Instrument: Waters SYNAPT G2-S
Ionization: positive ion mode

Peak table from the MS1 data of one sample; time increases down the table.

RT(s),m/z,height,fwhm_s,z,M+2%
780,996.755,1.4e3,10,1,25
780,719.525,5.5e2,5,-,-
780,909.702,4.2e2,4,-,-
781,952.729,1.1e3,10,1,-
781,550.342,7.5e2,14,-,-
781,526.431,4.0e2,32,-,-
782,131.064,1.7e3,12,-,-
782,549.412,1.7e3,5,1,-
782,149.074,4.3e2,25,-,-
783,565.386,4.0e3,5,1,13
783,544.456,1.6e3,5,-,-
783,570.598,7.5e2,5,-,-
783,187.145,7.3e2,6,-,-
783,383.315,6.6e2,8,-,-
783,439.194,6.6e2,6,-,-
783,483.220,6.2e2,11,-,-
783,164.128,5.0e2,4,-,-
783,550.412,4.6e2,8,-,-
784,255.219,3.7e3,4,-,-
784,124.087,1.7e3,9,-,-
784,242.924,1.3e3,3,-,-
784,150.112,7.1e2,5,-,-
784,165.113,5.9e2,5,-,-
784,207.124,5.2e2,7,-,-
784,230.140,4.8e2,9,-,-
785,194.118,1.0e3,4,-,-
785,146.981,4.4e2,8,-,-
786,141.959,8.2e3,5,-,-
786,113.964,8.2e3,5,-,-
786,139.988,6.9e3,3,-,-
786,125.986,5.3e3,5,-,-
786,360.847,4.7e3,3,-,-
786,100.957,3.7e3,3,-,-
786,234.885,3.6e3,3,-,-
786,141.984,3.1e3,3,-,-
786,160.965,2.9e3,5,-,-
786,290.922,2.8e3,3,-,-
786,122.964,2.4e3,3,-,-
786,186.901,2.0e3,3,-,-
786,244.917,1.9e3,4,-,-
786,260.889,1.9e3,3,-,-
786,124.965,1.4e3,3,-,-
786,103.956,1.3e3,5,-,-
786,143.959,1.2e3,4,-,-
786,144.982,8.6e2,6,-,-
786,115.979,8.1e2,4,-,-
786,105.954,7.2e2,4,-,-
787,144.992,3.2e3,16,-,-
787,140.962,7.1e2,4,-,-
790,1101.129,2.6e3,4,-,-
792,1100.481,8.5e3,6,1,-
792,982.276,8.5e3,5,-,-
792,1097.779,8.4e3,6,-,-
792,1036.680,8.3e3,6,-,-
792,982.172,8.1e3,5,-,-
792,1166.327,8.0e3,6,-,-
792,1040.516,7.8e3,6,-,-
792,1170.204,7.7e3,6,-,-
792,1101.427,7.7e3,5,-,-
792,1040.291,7.4e3,8,2,-
792,1166.267,7.4e3,6,-,-
792,985.646,7.2e3,5,-,-
792,982.331,7.0e3,6,-,-
792,1170.388,7.0e3,6,-,-
792,984.801,7.0e3,5,-,-
792,1097.898,6.9e3,5,-,-
792,1100.661,6.9e3,6,1,-
792,1100.602,6.5e3,6,1,-
792,982.435,6.4e3,5,-,-
792,982.225,6.3e3,5,-,-
792,985.591,6.3e3,5,-,-
792,1170.073,6.3e3,6,2,-
792,1169.328,6.2e3,5,1,-
792,1166.140,6.1e3,6,-,-
792,985.539,6.1e3,5,-,-
792,1166.204,6.1e3,6,-,-
792,985.486,5.9e3,4,-,-
792,985.853,5.9e3,4,-,-
792,1169.447,5.8e3,5,-,-
792,1169.134,5.7e3,6,1,-
792,1166.390,5.7e3,6,-,-
792,1100.777,5.5e3,5,-,-
792,1166.080,5.4e3,6,-,-
792,1100.538,5.4e3,5,-,-
792,1040.401,5.2e3,10,-,-
792,1037.014,5.2e3,7,-,-
792,1101.308,5.1e3,6,-,-
792,1039.623,4.9e3,5,-,-
792,985.011,4.8e3,5,-,-
792,1169.076,4.7e3,6,-,-
792,933.164,4.7e3,4,-,-
792,984.697,4.4e3,8,-,-
792,985.906,4.3e3,5,-,-
792,984.905,3.9e3,5,-,-
792,1101.248,3.9e3,6,-,-
792,982.021,3.9e3,4,-,-
792,982.586,3.8e3,5,-,-
792,1170.703,3.6e3,4,-,-
792,935.561,3.5e3,6,-,-
792,935.667,3.5e3,7,-,-
